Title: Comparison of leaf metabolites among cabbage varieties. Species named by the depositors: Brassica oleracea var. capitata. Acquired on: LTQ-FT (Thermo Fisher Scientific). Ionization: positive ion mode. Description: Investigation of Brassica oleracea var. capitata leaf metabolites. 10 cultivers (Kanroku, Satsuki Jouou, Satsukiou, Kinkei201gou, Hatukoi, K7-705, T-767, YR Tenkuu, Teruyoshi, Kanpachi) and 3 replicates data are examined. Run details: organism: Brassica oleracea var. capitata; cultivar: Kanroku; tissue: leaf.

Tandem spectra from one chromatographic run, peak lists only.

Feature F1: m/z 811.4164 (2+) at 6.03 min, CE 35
Mz=666.1002 | i=162
Mz=680.1190 | i=677
Mz=681.0210 | i=152
Mz=722.3580 | i=60
Mz=723.0247 | i=135
Mz=728.0007 | i=90
Mz=736.2838 | i=556
Mz=736.9586 | i=999
Mz=788.1713 | i=266
Mz=793.1068 | i=53
Mz=793.9090 | i=88
Mz=801.7043 | i=70
Mz=1065.4600 | i=93
Mz=1066.5027 | i=73
Mz=1164.5206 | i=186
Mz=1165.5293 | i=161
Mz=1221.5916 | i=85
Mz=1222.6292 | i=51

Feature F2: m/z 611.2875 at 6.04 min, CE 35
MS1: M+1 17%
Mz=195.1885 | i=127
Mz=196.0951 | i=56
Mz=236.2231 | i=73
Mz=365.2418 | i=57
Mz=366.2638 | i=91
Mz=368.2660 | i=58
Mz=369.1963 | i=95
Mz=397.2014 | i=402
Mz=398.2116 | i=881
Mz=399.2357 | i=314
Mz=436.3868 | i=85
Mz=437.2536 | i=122
Mz=448.2758 | i=464
Mz=449.2555 | i=999
Mz=450.2850 | i=432
Mz=578.3098 | i=257
Mz=579.3831 | i=114
Mz=593.3033 | i=76

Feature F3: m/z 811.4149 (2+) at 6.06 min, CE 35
Mz=666.0838 | i=195
Mz=680.0810 | i=764
Mz=680.9195 | i=128
Mz=722.3749 | i=95
Mz=723.0760 | i=124
Mz=727.7068 | i=71
Mz=736.3244 | i=782
Mz=737.0461 | i=999
Mz=788.0905 | i=269
Mz=788.9322 | i=53
Mz=793.2420 | i=116
Mz=801.7377 | i=86
Mz=1065.5171 | i=110
Mz=1066.5514 | i=59
Mz=1164.6174 | i=197
Mz=1165.6077 | i=148
Mz=1221.5671 | i=92
Mz=1222.6161 | i=90

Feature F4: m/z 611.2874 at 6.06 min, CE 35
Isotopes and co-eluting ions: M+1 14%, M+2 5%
Mz=195.0994 | i=130
Mz=196.1567 | i=58
Mz=236.2281 | i=51
Mz=365.3330 | i=55
Mz=366.3139 | i=112
Mz=368.2376 | i=59
Mz=369.2413 | i=80
Mz=397.2857 | i=409
Mz=398.2955 | i=917
Mz=399.2983 | i=136
Mz=436.2947 | i=68
Mz=437.2429 | i=131
Mz=448.2921 | i=427
Mz=449.2708 | i=999
Mz=450.2345 | i=154
Mz=578.3202 | i=280
Mz=579.2690 | i=57
Mz=593.2436 | i=45

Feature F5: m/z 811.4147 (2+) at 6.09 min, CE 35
Mz=666.1135 | i=122
Mz=680.2191 | i=578
Mz=681.1038 | i=99
Mz=722.6718 | i=108
Mz=728.0753 | i=53
Mz=736.7610 | i=999
Mz=737.5131 | i=205
Mz=787.7828 | i=37
Mz=788.5502 | i=215
Mz=793.4189 | i=62
Mz=794.1346 | i=42
Mz=1065.5944 | i=45
Mz=1066.5189 | i=62
Mz=1164.4968 | i=103
Mz=1165.5867 | i=159
Mz=1166.5250 | i=55
Mz=1221.6267 | i=45
Mz=1222.5378 | i=83

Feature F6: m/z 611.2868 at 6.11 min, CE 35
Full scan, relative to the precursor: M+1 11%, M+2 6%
Mz=195.1021 | i=141
Mz=196.1630 | i=65
Mz=236.1411 | i=63
Mz=365.2247 | i=53
Mz=366.2027 | i=93
Mz=368.1526 | i=60
Mz=369.1769 | i=86
Mz=397.3099 | i=416
Mz=398.2922 | i=859
Mz=399.3211 | i=240
Mz=436.1720 | i=74
Mz=437.1642 | i=125
Mz=448.1950 | i=448
Mz=449.2096 | i=999
Mz=450.2758 | i=272
Mz=578.3228 | i=255
Mz=579.3422 | i=106
Mz=593.3121 | i=53

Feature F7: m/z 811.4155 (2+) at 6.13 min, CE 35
Mz=665.8166 | i=75
Mz=666.4977 | i=90
Mz=680.1127 | i=463
Mz=680.9655 | i=82
Mz=722.6404 | i=125
Mz=727.6559 | i=41
Mz=736.6055 | i=999
Mz=737.5070 | i=126
Mz=788.1581 | i=169
Mz=793.2809 | i=68
Mz=794.0499 | i=41
Mz=1065.4851 | i=59
Mz=1066.4612 | i=43
Mz=1164.4939 | i=140
Mz=1165.4990 | i=103
Mz=1166.4866 | i=36
Mz=1221.5731 | i=57
Mz=1222.5586 | i=53

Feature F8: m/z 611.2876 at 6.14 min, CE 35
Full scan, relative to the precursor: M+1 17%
Mz=195.1331 | i=149
Mz=196.2254 | i=73
Mz=366.2430 | i=114
Mz=367.2369 | i=78
Mz=368.2363 | i=63
Mz=369.2617 | i=86
Mz=370.2328 | i=65
Mz=397.2377 | i=411
Mz=398.2450 | i=810
Mz=399.2703 | i=582
Mz=436.1666 | i=67
Mz=437.1898 | i=141
Mz=438.2715 | i=118
Mz=448.2222 | i=360
Mz=449.1931 | i=999
Mz=450.2043 | i=725
Mz=578.2686 | i=178
Mz=579.2977 | i=298

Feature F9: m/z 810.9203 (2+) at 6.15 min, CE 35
Mz=519.3347 | i=72
Mz=666.0656 | i=125
Mz=680.0615 | i=509
Mz=680.9817 | i=29
Mz=722.6248 | i=135
Mz=727.7210 | i=63
Mz=736.6467 | i=999
Mz=788.0526 | i=177
Mz=788.8809 | i=32
Mz=792.7608 | i=33
Mz=793.5723 | i=79
Mz=994.5345 | i=58
Mz=1065.4534 | i=90
Mz=1066.4878 | i=41
Mz=1164.5229 | i=149
Mz=1165.5958 | i=81
Mz=1221.5750 | i=53
Mz=1222.5771 | i=44

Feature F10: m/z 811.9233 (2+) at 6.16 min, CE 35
Mz=666.6145 | i=107
Mz=680.2389 | i=340
Mz=680.9980 | i=165
Mz=722.8614 | i=86
Mz=723.5008 | i=77
Mz=728.1506 | i=35
Mz=736.9816 | i=999
Mz=737.9542 | i=100
Mz=788.6383 | i=158
Mz=789.4498 | i=34
Mz=794.0656 | i=85
Mz=802.2730 | i=65
Mz=1065.7065 | i=45
Mz=1066.5956 | i=58
Mz=1164.5403 | i=51
Mz=1165.5459 | i=120
Mz=1166.5271 | i=72
Mz=1222.6588 | i=65

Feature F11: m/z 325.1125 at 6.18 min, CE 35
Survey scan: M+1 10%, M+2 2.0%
Mz=144.9619 | i=86
Mz=163.0242 | i=134
Mz=192.9948 | i=12
Mz=199.0195 | i=18
Mz=211.0851 | i=18
Mz=217.0864 | i=21
Mz=222.9557 | i=33
Mz=229.1718 | i=15
Mz=247.1084 | i=28
Mz=253.0457 | i=99
Mz=258.7592 | i=145
Mz=270.9836 | i=240
Mz=286.3335 | i=14
Mz=288.7607 | i=999
Mz=307.1771 | i=54

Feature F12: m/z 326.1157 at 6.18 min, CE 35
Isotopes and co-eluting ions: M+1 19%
Mz=128.1441 | i=34
Mz=145.0307 | i=46
Mz=146.0657 | i=40
Mz=162.9016 | i=79
Mz=164.0390 | i=65
Mz=200.0580 | i=25
Mz=224.2335 | i=24
Mz=248.2524 | i=29
Mz=254.0580 | i=117
Mz=258.8303 | i=36
Mz=259.8081 | i=156
Mz=264.0981 | i=23
Mz=269.3147 | i=53
Mz=271.9357 | i=366
Mz=282.0868 | i=107
Mz=289.1131 | i=183
Mz=289.9850 | i=999
Mz=307.9476 | i=84

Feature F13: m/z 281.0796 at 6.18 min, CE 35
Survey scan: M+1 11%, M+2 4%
Mz=152.0876 | i=51
Mz=217.1165 | i=999

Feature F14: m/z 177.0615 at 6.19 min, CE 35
Mz=61.1254 | i=242
Mz=134.0514 | i=999

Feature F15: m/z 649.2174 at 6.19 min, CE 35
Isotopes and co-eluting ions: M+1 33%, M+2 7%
Mz=271.0743 | i=490
Mz=288.8434 | i=999
Mz=325.1794 | i=504
Mz=437.3237 | i=410
Mz=448.4772 | i=112

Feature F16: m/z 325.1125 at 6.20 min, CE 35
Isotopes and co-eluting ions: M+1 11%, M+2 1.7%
Mz=127.1325 | i=80
Mz=145.0654 | i=105
Mz=163.1718 | i=114
Mz=199.1685 | i=28
Mz=205.0493 | i=19
Mz=217.1165 | i=26
Mz=222.9777 | i=40
Mz=229.0670 | i=16
Mz=241.1226 | i=16
Mz=247.1405 | i=42
Mz=253.0746 | i=120
Mz=259.0670 | i=124
Mz=268.2661 | i=16
Mz=271.0237 | i=362
Mz=287.1348 | i=20
Mz=288.3103 | i=305
Mz=288.9484 | i=999
Mz=307.1326 | i=82

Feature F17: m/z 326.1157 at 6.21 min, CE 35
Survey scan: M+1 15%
Mz=127.1038 | i=49
Mz=128.1546 | i=31
Mz=145.1133 | i=53
Mz=146.0720 | i=64
Mz=162.9774 | i=83
Mz=163.9944 | i=85
Mz=218.0016 | i=33
Mz=248.0683 | i=37
Mz=254.1742 | i=128
Mz=259.7280 | i=191
Mz=264.0887 | i=31
Mz=268.2356 | i=62
Mz=269.1954 | i=313
Mz=270.2079 | i=45
Mz=272.0429 | i=368
Mz=282.0411 | i=234
Mz=289.9920 | i=999
Mz=308.0742 | i=92

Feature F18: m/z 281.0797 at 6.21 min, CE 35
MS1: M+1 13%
Mz=152.0696 | i=59
Mz=217.0866 | i=999

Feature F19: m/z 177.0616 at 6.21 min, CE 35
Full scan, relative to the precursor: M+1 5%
Mz=61.1354 | i=260
Mz=134.0584 | i=999

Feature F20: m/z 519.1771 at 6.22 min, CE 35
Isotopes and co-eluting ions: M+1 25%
Mz=177.0566 | i=999
Mz=250.1569 | i=91
Mz=281.1573 | i=52
Mz=337.9150 | i=55
Mz=397.4228 | i=40
Mz=404.0291 | i=57
Mz=458.7336 | i=150

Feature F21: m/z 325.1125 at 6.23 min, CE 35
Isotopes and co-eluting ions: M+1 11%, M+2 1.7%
Mz=127.1079 | i=71
Mz=145.1072 | i=76
Mz=163.0502 | i=135
Mz=199.1051 | i=24
Mz=211.0602 | i=17
Mz=216.9387 | i=33
Mz=223.1135 | i=38
Mz=225.0962 | i=10
Mz=229.1566 | i=19
Mz=240.9672 | i=12
Mz=247.1057 | i=38
Mz=253.1743 | i=79
Mz=259.2110 | i=50
Mz=268.2156 | i=18
Mz=271.0361 | i=284
Mz=288.0975 | i=166
Mz=288.8859 | i=999
Mz=307.0806 | i=91

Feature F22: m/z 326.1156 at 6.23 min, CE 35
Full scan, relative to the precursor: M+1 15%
Mz=127.0862 | i=44
Mz=128.1281 | i=32
Mz=145.1110 | i=33
Mz=146.1780 | i=42
Mz=163.0048 | i=67
Mz=163.9873 | i=83
Mz=224.2177 | i=33
Mz=253.8617 | i=133
Mz=259.0947 | i=64
Mz=259.9831 | i=106
Mz=268.1821 | i=37
Mz=269.2832 | i=232
Mz=272.0621 | i=330
Mz=282.0972 | i=210
Mz=288.1366 | i=24
Mz=289.2479 | i=289
Mz=290.0024 | i=999
Mz=307.9099 | i=87

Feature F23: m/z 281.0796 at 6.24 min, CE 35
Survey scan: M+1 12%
Mz=88.1034 | i=12
Mz=152.1659 | i=56
Mz=217.0978 | i=999

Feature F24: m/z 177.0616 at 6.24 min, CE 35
Mz=61.1228 | i=270
Mz=134.1251 | i=999

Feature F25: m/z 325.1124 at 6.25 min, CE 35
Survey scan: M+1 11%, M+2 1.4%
Mz=127.0674 | i=85
Mz=144.9996 | i=95
Mz=162.9919 | i=179
Mz=198.9952 | i=23
Mz=211.1114 | i=17
Mz=216.8669 | i=22
Mz=222.9084 | i=35
Mz=229.0750 | i=21
Mz=247.0651 | i=54
Mz=253.1384 | i=94
Mz=258.1536 | i=48
Mz=258.9429 | i=151
Mz=268.1859 | i=40
Mz=269.1789 | i=23
Mz=271.0215 | i=344
Mz=288.2891 | i=362
Mz=288.9345 | i=999
Mz=306.9255 | i=86

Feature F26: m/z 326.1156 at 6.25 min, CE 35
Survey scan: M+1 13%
Mz=128.1479 | i=56
Mz=145.0692 | i=58
Mz=146.1225 | i=56
Mz=162.9800 | i=74
Mz=164.0008 | i=110
Mz=224.0469 | i=66
Mz=247.8958 | i=44
Mz=253.9848 | i=120
Mz=259.3223 | i=55
Mz=259.9866 | i=84
Mz=268.1862 | i=234
Mz=269.2035 | i=805
Mz=270.2694 | i=52
Mz=272.1307 | i=310
Mz=282.0891 | i=404
Mz=289.2194 | i=137
Mz=289.9218 | i=999
Mz=308.0632 | i=93

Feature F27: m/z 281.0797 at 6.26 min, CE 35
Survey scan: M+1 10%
Mz=152.1528 | i=54
Mz=217.0641 | i=999

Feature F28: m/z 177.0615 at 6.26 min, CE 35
Mz=61.2099 | i=257
Mz=134.0765 | i=999

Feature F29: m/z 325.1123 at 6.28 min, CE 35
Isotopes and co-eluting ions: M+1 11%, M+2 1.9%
Mz=127.1519 | i=80
Mz=145.0656 | i=107
Mz=162.9245 | i=159
Mz=192.8612 | i=16
Mz=199.1791 | i=25
Mz=216.8045 | i=32
Mz=223.1699 | i=36
Mz=229.0794 | i=20
Mz=247.0634 | i=40
Mz=253.1140 | i=111
Mz=258.0507 | i=33
Mz=258.9476 | i=169
Mz=268.2158 | i=36
Mz=269.1902 | i=19
Mz=271.0010 | i=330
Mz=288.2999 | i=341
Mz=288.9319 | i=999
Mz=306.9516 | i=84

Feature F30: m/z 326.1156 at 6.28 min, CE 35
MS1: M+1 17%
Mz=127.1696 | i=46
Mz=145.0764 | i=38
Mz=146.1348 | i=52
Mz=162.9690 | i=69
Mz=163.9729 | i=66
Mz=212.0316 | i=26
Mz=216.8403 | i=21
Mz=248.1183 | i=27
Mz=253.9651 | i=99
Mz=259.7595 | i=132
Mz=268.2560 | i=195
Mz=269.1924 | i=761
Mz=270.2477 | i=149
Mz=271.9928 | i=245
Mz=282.0024 | i=393
Mz=289.0857 | i=218
Mz=289.9980 | i=999
Mz=307.9770 | i=117

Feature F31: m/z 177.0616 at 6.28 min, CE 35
Mz=61.1311 | i=257
Mz=134.0417 | i=999

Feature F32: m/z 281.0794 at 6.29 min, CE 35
Mz=152.1641 | i=54
Mz=217.0566 | i=999
Mz=263.1454 | i=11

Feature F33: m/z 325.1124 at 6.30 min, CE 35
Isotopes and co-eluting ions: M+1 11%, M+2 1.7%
Mz=127.1302 | i=74
Mz=145.0634 | i=85
Mz=163.0020 | i=152
Mz=199.1327 | i=26
Mz=217.0726 | i=23
Mz=223.1414 | i=36
Mz=229.0944 | i=20
Mz=240.8644 | i=17
Mz=247.1544 | i=42
Mz=253.0066 | i=117
Mz=258.0020 | i=23
Mz=258.9283 | i=175
Mz=268.1712 | i=37
Mz=269.2672 | i=24
Mz=271.0018 | i=314
Mz=288.2648 | i=248
Mz=288.8906 | i=999
Mz=307.1832 | i=77

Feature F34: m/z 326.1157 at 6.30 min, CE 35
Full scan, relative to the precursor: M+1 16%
Mz=144.8944 | i=31
Mz=146.1282 | i=66
Mz=163.0516 | i=79
Mz=164.2032 | i=51
Mz=213.2329 | i=53
Mz=235.8627 | i=32
Mz=248.0607 | i=32
Mz=254.1732 | i=41
Mz=259.7346 | i=146
Mz=268.2974 | i=287
Mz=269.2125 | i=999
Mz=270.2299 | i=145
Mz=271.9410 | i=231
Mz=282.1178 | i=345
Mz=289.2147 | i=134
Mz=290.0121 | i=672
Mz=298.2349 | i=23
Mz=308.0471 | i=62

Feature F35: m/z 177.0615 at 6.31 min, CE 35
Mz=61.1295 | i=264
Mz=134.0323 | i=999

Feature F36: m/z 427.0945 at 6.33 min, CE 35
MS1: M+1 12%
Mz=298.1550 | i=999
Mz=352.2100 | i=18
Mz=409.1804 | i=28

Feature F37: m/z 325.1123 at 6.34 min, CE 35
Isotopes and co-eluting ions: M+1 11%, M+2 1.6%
Mz=97.1070 | i=10
Mz=127.1461 | i=68
Mz=145.0575 | i=78
Mz=162.9392 | i=120
Mz=199.0578 | i=19
Mz=216.9753 | i=25
Mz=223.1254 | i=27
Mz=229.1012 | i=20
Mz=246.9959 | i=34
Mz=252.9763 | i=101
Mz=257.9523 | i=17
Mz=258.9329 | i=130
Mz=268.1893 | i=92
Mz=269.2635 | i=36
Mz=271.1402 | i=228
Mz=288.7397 | i=999
Mz=307.1912 | i=74

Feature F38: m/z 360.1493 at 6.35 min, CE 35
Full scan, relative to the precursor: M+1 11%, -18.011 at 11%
Mz=127.0547 | i=21
Mz=145.0783 | i=21
Mz=162.9647 | i=45
Mz=180.0698 | i=71
Mz=198.0893 | i=52
Mz=258.7894 | i=23
Mz=276.7098 | i=18
Mz=288.8796 | i=102
Mz=306.2195 | i=16
Mz=306.9286 | i=43
Mz=324.2729 | i=158
Mz=325.0180 | i=999
Mz=342.2615 | i=99
Mz=343.0020 | i=200

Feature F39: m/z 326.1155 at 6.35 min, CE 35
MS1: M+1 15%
Mz=127.1577 | i=70
Mz=145.0922 | i=37
Mz=145.9880 | i=59
Mz=163.9309 | i=86
Mz=233.2306 | i=72
Mz=254.1811 | i=74
Mz=260.0604 | i=58
Mz=264.1149 | i=37
Mz=268.0979 | i=247
Mz=269.1612 | i=999
Mz=270.2620 | i=313
Mz=271.8687 | i=268
Mz=282.1447 | i=352
Mz=284.2522 | i=47
Mz=289.2834 | i=274
Mz=289.9541 | i=854
Mz=298.3635 | i=53
Mz=307.9955 | i=117

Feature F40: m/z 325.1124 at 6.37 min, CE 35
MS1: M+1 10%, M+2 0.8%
Mz=127.1677 | i=96
Mz=145.0603 | i=111
Mz=163.0377 | i=190
Mz=193.0257 | i=13
Mz=199.0804 | i=19
Mz=216.9871 | i=42
Mz=223.0261 | i=46
Mz=229.1199 | i=28
Mz=247.0990 | i=34
Mz=253.0595 | i=127
Mz=257.8376 | i=15
Mz=258.8868 | i=160
Mz=268.1452 | i=246
Mz=269.1572 | i=101
Mz=270.9756 | i=359
Mz=288.2534 | i=282
Mz=288.8593 | i=999
Mz=307.1145 | i=98

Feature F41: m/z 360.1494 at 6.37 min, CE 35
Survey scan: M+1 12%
Mz=144.9983 | i=27
Mz=163.0595 | i=38
Mz=180.0635 | i=65
Mz=198.1544 | i=58
Mz=258.9906 | i=15
Mz=276.1388 | i=10
Mz=276.8331 | i=26
Mz=288.8217 | i=117
Mz=306.1979 | i=23
Mz=306.9972 | i=52
Mz=324.7809 | i=999
Mz=342.1158 | i=77
Mz=342.9549 | i=369

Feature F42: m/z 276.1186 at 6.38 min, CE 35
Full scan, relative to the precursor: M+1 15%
Mz=130.0906 | i=320
Mz=147.0841 | i=999
Mz=259.1973 | i=27

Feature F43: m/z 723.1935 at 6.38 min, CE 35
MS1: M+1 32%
Mz=408.3146 | i=445
Mz=436.4766 | i=305
Mz=513.5480 | i=999
Mz=665.6373 | i=214
Mz=679.8652 | i=568

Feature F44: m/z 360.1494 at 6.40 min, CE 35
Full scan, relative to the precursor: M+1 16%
Mz=144.9348 | i=32
Mz=163.0700 | i=49
Mz=180.0269 | i=57
Mz=198.0499 | i=42
Mz=258.8182 | i=34
Mz=288.8615 | i=155
Mz=306.1862 | i=31
Mz=306.8801 | i=79
Mz=324.1232 | i=131
Mz=324.8348 | i=999
Mz=342.0503 | i=96
Mz=342.8804 | i=492

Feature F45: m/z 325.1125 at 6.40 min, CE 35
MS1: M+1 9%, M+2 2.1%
Mz=97.1070 | i=20
Mz=127.0797 | i=110
Mz=145.0591 | i=115
Mz=162.9793 | i=178
Mz=198.9954 | i=23
Mz=216.9576 | i=34
Mz=223.0574 | i=46
Mz=229.1485 | i=16
Mz=247.1397 | i=24
Mz=253.1243 | i=88
Mz=257.9973 | i=19
Mz=258.8310 | i=141
Mz=268.2006 | i=300
Mz=269.2307 | i=109
Mz=271.0097 | i=321
Mz=288.0147 | i=114
Mz=288.8914 | i=999
Mz=306.9499 | i=108

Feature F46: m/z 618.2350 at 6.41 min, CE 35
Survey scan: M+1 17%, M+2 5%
Mz=336.9791 | i=999
Mz=456.2635 | i=802

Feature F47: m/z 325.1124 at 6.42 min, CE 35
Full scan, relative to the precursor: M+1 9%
Mz=127.1467 | i=114
Mz=145.0771 | i=143
Mz=162.9624 | i=215
Mz=199.1303 | i=15
Mz=211.1204 | i=15
Mz=217.0909 | i=22
Mz=223.2000 | i=22
Mz=229.1360 | i=17
Mz=247.0266 | i=42
Mz=252.9961 | i=105
Mz=257.9650 | i=24
Mz=258.9398 | i=181
Mz=268.1920 | i=229
Mz=269.2148 | i=105
Mz=271.0678 | i=337
Mz=288.1170 | i=210
Mz=288.8764 | i=999
Mz=307.0275 | i=84

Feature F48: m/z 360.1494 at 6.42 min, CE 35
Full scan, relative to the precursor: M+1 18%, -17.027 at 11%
Mz=127.1518 | i=48
Mz=145.1214 | i=47
Mz=162.9559 | i=75
Mz=180.0421 | i=57
Mz=198.1053 | i=54
Mz=258.9018 | i=44
Mz=276.2168 | i=24
Mz=276.8586 | i=37
Mz=288.9403 | i=197
Mz=307.1772 | i=44
Mz=324.0571 | i=208
Mz=324.7967 | i=999
Mz=342.1942 | i=160
Mz=342.9424 | i=529

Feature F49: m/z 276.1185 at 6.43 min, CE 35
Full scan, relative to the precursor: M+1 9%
Mz=130.0931 | i=331
Mz=147.1153 | i=999
Mz=259.1549 | i=29

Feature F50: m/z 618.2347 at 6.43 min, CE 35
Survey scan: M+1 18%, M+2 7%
Mz=340.5457 | i=999
Mz=599.6024 | i=808

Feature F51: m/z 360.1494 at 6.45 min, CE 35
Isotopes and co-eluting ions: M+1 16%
Mz=127.1321 | i=42
Mz=145.0166 | i=41
Mz=163.0762 | i=66
Mz=180.1566 | i=64
Mz=198.1596 | i=63
Mz=258.9370 | i=43
Mz=276.8183 | i=61
Mz=288.0940 | i=20
Mz=289.0251 | i=167
Mz=307.0936 | i=70
Mz=323.3979 | i=36
Mz=324.2059 | i=102
Mz=324.8093 | i=999
Mz=342.1359 | i=92
Mz=342.9136 | i=527

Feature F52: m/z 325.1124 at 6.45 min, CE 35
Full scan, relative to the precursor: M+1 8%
Mz=127.1628 | i=103
Mz=145.1698 | i=104
Mz=162.9488 | i=210
Mz=210.9459 | i=23
Mz=212.2299 | i=32
Mz=216.9255 | i=31
Mz=223.1009 | i=29
Mz=229.1927 | i=24
Mz=241.0378 | i=16
Mz=247.1536 | i=40
Mz=252.9188 | i=88
Mz=258.8489 | i=171
Mz=268.1924 | i=749
Mz=269.2739 | i=214
Mz=271.0743 | i=302
Mz=288.0684 | i=96
Mz=288.8299 | i=999
Mz=307.0073 | i=91

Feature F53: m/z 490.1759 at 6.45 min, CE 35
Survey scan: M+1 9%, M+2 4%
Mz=148.1508 | i=999
Mz=163.0556 | i=15
Mz=288.8929 | i=19
Mz=309.3294 | i=16
Mz=309.9835 | i=61
Mz=324.8801 | i=18
Mz=327.2495 | i=22
Mz=327.8771 | i=52
Mz=342.8250 | i=18

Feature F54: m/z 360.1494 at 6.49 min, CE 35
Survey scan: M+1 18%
Mz=127.1440 | i=47
Mz=145.0828 | i=47
Mz=163.1459 | i=43
Mz=180.0549 | i=45
Mz=198.1395 | i=63
Mz=258.8405 | i=34
Mz=276.7849 | i=37
Mz=289.0835 | i=125
Mz=306.3279 | i=31
Mz=307.0227 | i=73
Mz=324.7741 | i=999
Mz=342.2287 | i=142
Mz=342.9297 | i=478

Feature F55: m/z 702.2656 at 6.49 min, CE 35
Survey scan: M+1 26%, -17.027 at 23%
Mz=194.8849 | i=999
Mz=489.8480 | i=709

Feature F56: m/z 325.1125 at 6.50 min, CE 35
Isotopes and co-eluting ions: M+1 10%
Mz=127.1592 | i=55
Mz=145.0072 | i=68
Mz=163.1476 | i=118
Mz=199.1743 | i=20
Mz=212.1288 | i=37
Mz=216.8496 | i=23
Mz=222.9592 | i=32
Mz=246.9704 | i=28
Mz=253.1344 | i=40
Mz=259.1838 | i=50
Mz=268.1975 | i=999
Mz=269.2750 | i=318
Mz=271.0031 | i=195
Mz=282.1339 | i=26
Mz=288.8017 | i=659
Mz=306.9894 | i=50

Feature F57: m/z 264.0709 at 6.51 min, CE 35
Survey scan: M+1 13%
Mz=200.1752 | i=39
Mz=218.1589 | i=11
Mz=228.0209 | i=204
Mz=246.0545 | i=999

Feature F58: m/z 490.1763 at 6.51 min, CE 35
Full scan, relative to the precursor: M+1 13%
Mz=148.1253 | i=999
Mz=163.0302 | i=11
Mz=288.9931 | i=10
Mz=309.9313 | i=59
Mz=324.9759 | i=22
Mz=327.0886 | i=26
Mz=327.9022 | i=23
Mz=471.9433 | i=12

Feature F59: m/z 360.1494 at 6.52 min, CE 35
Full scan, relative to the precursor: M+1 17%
Mz=127.1351 | i=56
Mz=145.0493 | i=55
Mz=163.1160 | i=52
Mz=180.0525 | i=35
Mz=198.2250 | i=58
Mz=259.0188 | i=43
Mz=271.2446 | i=22
Mz=276.2254 | i=28
Mz=277.0193 | i=43
Mz=289.0481 | i=114
Mz=306.2842 | i=23
Mz=307.0040 | i=70
Mz=323.2220 | i=24
Mz=324.2801 | i=232
Mz=324.8994 | i=999
Mz=342.1916 | i=135
Mz=342.8057 | i=563

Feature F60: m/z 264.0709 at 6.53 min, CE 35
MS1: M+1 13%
Mz=200.1184 | i=25
Mz=218.1543 | i=13
Mz=228.1297 | i=210
Mz=246.0389 | i=999
